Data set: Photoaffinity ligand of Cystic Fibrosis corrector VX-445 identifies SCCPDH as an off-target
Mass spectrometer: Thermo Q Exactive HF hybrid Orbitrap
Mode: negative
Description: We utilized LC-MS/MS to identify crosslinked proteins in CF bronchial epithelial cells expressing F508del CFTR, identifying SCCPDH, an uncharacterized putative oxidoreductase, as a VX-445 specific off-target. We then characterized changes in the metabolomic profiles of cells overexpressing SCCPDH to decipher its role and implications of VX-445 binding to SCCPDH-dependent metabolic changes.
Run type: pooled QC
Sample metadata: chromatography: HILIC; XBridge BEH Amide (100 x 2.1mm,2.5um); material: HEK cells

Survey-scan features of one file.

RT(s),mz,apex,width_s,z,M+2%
624,506.876,2.6e4,5,-,-
624,371.507,2.4e4,4,-,-
624,116.985,1.4e5,4,-,-
624,136.939,9.9e4,5,1,-
624,617.561,6.2e4,4,1,-
624,120.944,4.8e4,4,-,-
624,262.912,3.6e4,5,-,-
624,666.044,3.6e4,3,-,-
624,430.978,3.2e4,4,2,-
624,362.507,2.5e4,5,-,-
625,98.956,2.4e5,1,-,-
625,278.915,2.1e5,4,1,29
625,210.940,2.1e5,5,1,14
625,194.927,6.3e4,3,-,-
625,392.896,5.9e4,5,-,-
625,262.902,5.2e4,3,-,-
625,396.489,4.4e4,4,1,-
625,726.012,4.4e4,4,-,-
625,158.973,4.3e4,5,2,-
625,404.996,3.9e4,2,1,-
625,704.043,4.6e4,4,-,-
625,97.959,4.5e4,6,-,-
627,78.959,1.9e5,2,-,-
627,174.955,2.2e5,2,-,-
628,349.054,3.1e4,7,-,-
628,158.975,3.1e4,3,-,-
629,174.955,2.1e5,2,-,-
629,78.959,2.0e5,1,-,-
629,98.956,6.8e4,2,-,-
630,248.077,3.2e4,15,1,-
630,132.867,5.7e4,5,-,-
631,174.955,2.3e5,3,-,-
631,112.985,1.7e5,4,-,-
633,132.867,6.3e4,2,-,-
633,174.956,2.4e5,3,-,-
634,259.022,2.1e5,7,1,-
634,95.025,2.8e4,10,-,-
635,116.928,7.2e4,4,-,-
636,132.867,7.9e4,3,-,-
636,160.975,6.6e4,2,-,-
637,232.932,2.5e4,21,-,-
638,130.983,4.9e4,7,-,-
638,132.867,7.5e4,2,-,-
640,89.024,2.1e5,2,-,-
640,191.019,8.7e4,6,-,-
640,132.867,8.5e4,19,-,-
640,216.928,3.3e4,28,-,-
640,116.928,7.0e4,5,-,-
642,158.978,2.5e5,2,-,-
642,89.024,2.1e5,3,1,-
642,191.019,1.7e5,3,-,-
644,231.931,5.4e4,25,-,-
644,112.985,1.9e5,13,-,-
645,158.978,2.2e5,15,-,-
645,685.009,3.1e4,7,1,-
645,587.030,4.2e4,8,1,15
645,78.959,2.3e5,9,-,-
646,191.019,2.3e5,5,-,-
646,89.024,2.2e5,3,-,-
646,425.081,9.0e4,6,1,9
646,350.103,2.6e4,7,-,-
647,196.894,2.5e4,23,-,-
648,96.960,1.5e5,14,-,-
650,91.030,2.6e4,22,-,-
651,164.956,3.2e4,31,-,-
652,536.069,2.9e4,6,1,-
652,112.985,1.9e5,12,-,-
652,90.010,5.7e4,31,-,-
652,107.025,4.6e4,27,-,-
652,104.025,4.0e4,21,-,-
653,116.928,6.8e4,19,-,-
654,78.959,2.1e5,3,-,-
655,353.005,6.6e4,7,1,-
655,194.946,5.4e4,22,-,-
656,588.076,1.4e5,6,1,-
656,176.935,2.8e4,28,-,-
657,195.051,3.7e4,30,-,-
657,133.013,3.7e4,28,-,-
657,104.025,3.6e4,10,-,-
657,192.023,2.6e4,9,1,-
658,89.024,2.3e5,18,-,-
658,709.124,3.1e4,7,-,-
658,91.030,3.0e4,21,-,-
658,633.128,3.8e4,7,1,-
658,111.008,2.9e4,7,-,-
658,427.026,2.4e4,45,-,-
659,402.995,8.0e4,38,-,-
659,116.928,5.7e4,2,-,-
659,106.041,7.0e4,3,-,-
661,426.023,2.2e5,59,-,-
661,116.928,5.5e4,1,-,-
662,146.960,6.4e4,17,-,-
663,116.928,6.1e4,4,-,-
664,132.867,5.9e4,2,-,-
665,175.959,1.0e5,2,-,-
665,178.948,7.6e4,2,-,-
667,118.965,8.2e4,3,-,-
667,310.880,7.2e4,14,-,-
667,90.010,5.6e4,20,-,-
667,112.985,1.8e5,3,-,-
668,226.927,1.0e5,21,-,-
668,378.868,2.6e4,20,-,-
668,78.959,1.9e5,5,-,-
668,178.948,1.1e5,3,-,-
668,434.872,1.0e5,7,1,-
668,242.943,3.9e4,20,-,-
668,288.937,2.4e4,8,-,-
668,158.978,8.1e4,2,-,-
668,440.838,4.8e4,9,-,-
668,107.025,4.8e4,9,-,-
668,208.917,4.1e4,10,-,-
669,89.024,2.2e5,7,-,-
669,118.965,8.8e4,4,-,-
669,564.830,4.6e4,6,1,-
669,176.952,3.5e4,9,-,-
669,570.797,2.6e4,7,-,-
669,372.902,4.2e4,13,1,-
670,89.024,2.1e5,5,-,-
670,502.860,3.2e4,9,-,-
671,112.985,1.8e5,2,-,-
671,158.978,7.7e4,1,-,-
671,164.927,4.4e4,20,-,-
672,175.959,1.1e5,7,-,-
673,178.948,5.9e4,9,-,-
674,158.978,7.1e4,7,-,-
674,116.928,4.8e4,4,-,-
675,112.985,1.8e5,10,-,-
675,78.959,1.9e5,11,-,-
675,208.917,3.1e4,24,-,-
675,132.867,6.4e4,5,-,-
676,106.041,3.3e4,4,-,-
677,338.989,9.9e4,12,-,-
677,116.928,5.2e4,2,-,-
678,91.030,2.5e4,5,-,-
679,146.960,1.5e5,1,-,-
679,132.867,5.8e4,2,-,-
679,91.030,2.5e4,2,-,-
681,158.978,6.4e4,3,-,-
681,132.867,5.3e4,2,-,-
682,742.070,2.7e4,8,1,-
682,158.978,6.0e4,2,-,-
682,107.025,4.6e4,7,-,-
683,604.071,1.7e5,6,1,5
684,191.019,1.4e5,11,-,-
684,116.928,5.6e4,6,-,-
684,104.025,3.7e4,26,-,-
684,89.024,2.1e5,17,-,-
685,580.031,5.2e4,6,-,-
686,134.046,5.5e4,11,-,-
686,78.959,1.9e5,6,-,-
687,146.960,1.3e5,2,-,-
688,112.985,1.8e5,6,-,-
689,132.867,7.1e4,8,-,-
689,90.010,5.3e4,6,-,-
689,106.041,4.8e4,12,-,-
690,116.928,5.2e4,2,-,-
691,78.959,1.7e5,7,-,-
691,132.867,7.2e4,2,-,-
692,112.985,1.9e5,6,-,-
693,191.019,1.1e5,3,-,-
693,107.025,4.2e4,8,-,-
693,112.985,1.8e5,6,-,-
693,132.867,7.4e4,3,-,-
693,248.909,3.3e4,85,-,-
695,146.961,1.0e5,1,-,-
696,132.867,7.0e4,2,-,-
696,158.978,5.0e4,1,-,-
697,116.928,5.4e4,5,-,-
697,78.959,1.8e5,3,-,-
698,89.024,2.0e5,4,-,-
698,146.961,9.7e4,6,-,-
698,132.867,8.0e4,2,-,-
699,116.928,5.3e4,6,-,-
699,132.867,7.9e4,2,-,-
700,158.978,5.3e4,12,-,-
700,112.985,1.9e5,4,-,-
700,89.024,2.0e5,4,-,-
701,107.025,4.8e4,4,-,-
701,91.030,2.8e4,22,-,-
701,96.960,3.4e4,16,-,-
702,106.041,6.3e4,9,-,-
703,146.960,8.4e4,5,-,-
703,104.025,3.9e4,21,-,-
703,112.985,1.9e5,2,-,-
705,107.025,4.5e4,8,-,-
706,134.047,5.8e4,14,-,-
707,132.867,8.5e4,8,-,-
707,146.961,7.9e4,2,-,-
707,78.959,1.8e5,8,-,-
707,89.024,2.0e5,7,-,-
709,191.019,1.8e5,15,-,-
709,146.961,7.5e4,7,-,-
710,116.928,5.4e4,7,-,-
710,78.959,1.8e5,13,-,-
710,132.867,9.0e4,3,-,-
711,89.024,1.9e5,2,-,-
711,158.978,4.8e4,4,-,-
712,338.989,1.0e5,11,1,-
712,191.019,1.8e5,3,-,-
714,107.025,4.3e4,2,-,-
714,112.985,1.9e5,11,-,-
714,191.019,1.8e5,1,-,-
715,112.985,2.0e5,6,-,-
715,132.867,8.1e4,2,-,-
716,146.961,6.5e4,4,-,-
716,194.946,3.1e4,161,-,-
717,107.025,4.7e4,3,-,-
717,134.047,5.9e4,13,-,-
717,116.928,5.2e4,12,-,-
719,90.010,5.5e4,17,-,-
719,91.030,3.0e4,17,-,-
719,104.025,4.0e4,12,-,-
720,132.867,9.2e4,5,-,-
721,146.961,6.4e4,4,-,-
721,112.985,1.9e5,2,-,-
721,116.025,2.9e4,314,-,-
722,190.928,5.1e4,51,-,-
723,132.867,9.5e4,5,-,-
724,191.019,2.0e5,3,-,-
725,78.959,1.6e5,4,-,-
725,191.019,2.1e5,2,-,-
725,107.025,4.5e4,11,-,-
726,134.046,6.7e4,2,-,-
726,78.959,1.6e5,1,-,-
726,112.985,2.0e5,6,-,-
726,89.024,2.0e5,26,-,-
726,132.867,9.0e4,2,-,-
726,91.030,2.9e4,7,-,-
727,191.019,2.1e5,3,-,-
727,90.010,5.2e4,6,-,-
728,146.960,5.5e4,8,-,-
728,547.958,1.0e5,225,-,-
728,112.985,1.9e5,1,-,-
729,132.867,8.9e4,1,-,-
730,78.959,1.7e5,9,-,-
731,191.019,2.1e5,2,-,-
732,190.928,5.3e4,6,-,-
733,116.928,5.2e4,16,-,-
734,191.019,2.2e5,3,-,-
734,112.985,2.0e5,8,-,-
735,132.867,1.0e5,7,-,-
735,134.046,6.0e4,10,-,-
735,90.010,5.2e4,4,-,-
736,386.939,2.6e4,9,-,-
736,190.928,5.4e4,3,-,-
737,95.025,3.1e4,106,-,-
737,191.019,2.2e5,3,-,-
739,134.047,6.2e4,3,-,-
739,191.019,2.1e5,1,-,-
740,190.928,5.8e4,4,-,-
740,132.867,1.0e5,6,-,-
741,146.960,5.2e4,13,-,-
742,134.046,6.3e4,7,-,-
742,190.928,5.8e4,2,-,-
742,107.025,4.8e4,15,-,-
743,191.019,2.3e5,5,-,-
744,90.010,5.3e4,8,-,-
744,94.005,2.6e4,168,-,-
745,132.867,1.1e5,5,-,-
746,191.019,2.4e5,2,-,-
747,134.046,6.0e4,1,-,-
747,91.030,2.8e4,21,-,-
748,89.024,2.0e5,2,-,-
748,90.010,5.5e4,7,1,-
748,107.025,4.5e4,3,1,-
749,116.928,4.4e4,30,-,-
749,112.985,2.0e5,11,-,-
749,524.930,2.9e4,138,-,-
750,134.046,6.3e4,3,-,-
750,89.024,2.1e5,9,-,-
750,191.019,2.4e5,3,-,-
751,78.959,1.6e5,4,-,-
752,191.019,2.3e5,2,-,-
752,132.867,1.1e5,2,-,-
752,134.046,6.6e4,2,-,-
754,78.959,1.6e5,10,-,-
754,107.025,5.0e4,11,-,-
756,134.046,6.2e4,8,-,-
756,96.960,2.9e4,12,-,-
756,112.985,2.0e5,2,-,-
757,90.010,5.7e4,5,-,-
757,89.024,1.9e5,1,-,-
757,190.928,7.4e4,16,-,-
758,132.867,1.1e5,6,-,-
759,89.024,1.9e5,3,-,-
759,191.019,2.5e5,7,-,-
761,190.928,7.4e4,3,-,-
762,132.867,1.1e5,1,-,-
762,78.959,1.5e5,4,-,-
762,90.010,5.6e4,11,-,-
762,158.978,3.6e4,6,-,-
762,146.938,4.9e4,84,-,-
764,191.019,2.5e5,4,-,-
764,106.041,6.6e4,3,-,-
764,190.928,7.4e4,4,-,-
765,134.046,7.1e4,4,-,-
766,190.928,6.9e4,3,1,-
766,90.010,5.3e4,4,-,-
767,78.959,1.5e5,8,-,-
768,89.024,1.9e5,13,-,-
768,112.985,2.1e5,8,-,-
768,104.025,4.3e4,35,-,-
768,121.040,3.0e4,15,-,-
768,95.025,3.3e4,29,-,-
768,132.867,1.1e5,7,-,-
768,134.046,6.6e4,3,-,-
769,505.989,3.8e4,89,-,-
770,191.019,2.5e5,3,-,-
770,107.025,5.0e4,24,-,-
772,132.867,1.1e5,3,-,-
772,91.030,2.6e4,3,-,-
772,158.978,3.6e4,7,-,-
773,134.046,6.0e4,2,-,-
774,132.867,1.1e5,4,-,-
774,146.938,5.1e4,13,-,-
775,158.978,3.7e4,34,-,-
775,190.928,7.3e4,7,-,-
775,95.025,3.4e4,16,-,-
776,134.046,6.6e4,2,-,-
777,91.030,2.8e4,15,-,-
777,191.019,2.5e5,2,-,-
777,604.907,4.5e4,154,-,-
778,132.867,1.1e5,3,-,-
778,90.010,5.6e4,8,-,-
779,134.046,6.6e4,7,-,-
779,146.938,5.0e4,1,-,-
779,78.959,1.5e5,10,-,-
780,190.928,7.6e4,2,-,-
781,116.928,4.0e4,4,-,-
781,132.867,1.1e5,5,-,-
782,190.928,7.7e4,9,-,-
782,112.985,2.1e5,5,-,-
783,90.010,5.2e4,2,-,-
785,91.030,3.0e4,8,-,-
785,112.985,2.0e5,2,-,-
786,116.928,4.1e4,44,-,-
787,132.867,1.0e5,1,-,-
788,78.959,1.5e5,27,-,-
788,96.960,2.6e4,3,-,-
788,121.040,3.3e4,42,-,-
788,134.046,7.0e4,2,-,-
789,132.867,1.1e5,4,-,-
790,146.938,5.1e4,11,-,-
792,112.985,2.0e5,9,-,-
792,107.025,4.6e4,3,-,-
793,132.867,1.2e5,3,-,-
793,401.416,3.4e4,13,-,-
793,576.911,2.8e4,159,-,-
795,134.047,7.0e4,11,-,-
795,91.030,3.0e4,13,-,-
796,190.928,7.1e4,11,-,-
797,90.010,5.8e4,18,-,-
798,109.040,4.0e4,38,-,-
800,89.024,2.0e5,32,-,-
800,107.025,5.2e4,8,-,-
801,132.867,1.2e5,6,-,-
802,146.938,5.0e4,8,-,-
802,132.867,1.1e5,2,-,-
802,146.961,3.4e4,15,-,-
808,112.985,2.2e5,15,-,-
808,132.867,1.2e5,5,-,-
808,190.928,7.2e4,11,-,-
808,91.030,3.3e4,4,-,-
808,146.938,4.9e4,6,-,-
808,107.025,4.9e4,10,-,-
808,95.025,3.4e4,34,-,-
808,90.010,6.1e4,7,-,-
809,134.046,7.3e4,13,-,-
811,111.008,2.5e4,11,-,-
813,190.928,6.7e4,2,-,-
813,134.046,7.2e4,5,-,-
813,106.041,7.1e4,14,-,-
815,78.959,1.4e5,6,-,-
815,132.867,1.2e5,11,-,-
817,190.928,7.0e4,5,1,-
817,112.985,2.1e5,10,-,-
818,134.047,6.3e4,1,-,-
818,89.024,1.9e5,5,-,-
818,104.025,4.4e4,32,-,-
818,109.040,3.9e4,14,-,-
819,106.040,6.8e4,7,1,-
819,96.960,2.7e4,20,-,-
822,107.025,4.9e4,12,-,-
822,134.046,7.3e4,5,-,-
822,112.985,2.1e5,2,-,-
823,191.019,2.5e5,1,-,-
823,216.928,2.7e4,617,-,-
824,190.928,7.0e4,8,1,-
824,78.959,1.4e5,5,-,-
825,132.867,1.2e5,3,-,-
825,134.046,7.1e4,2,-,-
825,146.960,3.4e4,24,-,-
825,191.019,2.5e5,2,-,-
825,104.025,4.3e4,4,-,-
826,134.046,6.9e4,2,-,-
827,191.019,2.4e5,5,-,-
827,164.956,3.5e4,207,-,-
828,107.025,5.0e4,7,-,-
828,78.959,1.4e5,17,-,-
829,89.024,1.9e5,10,-,-
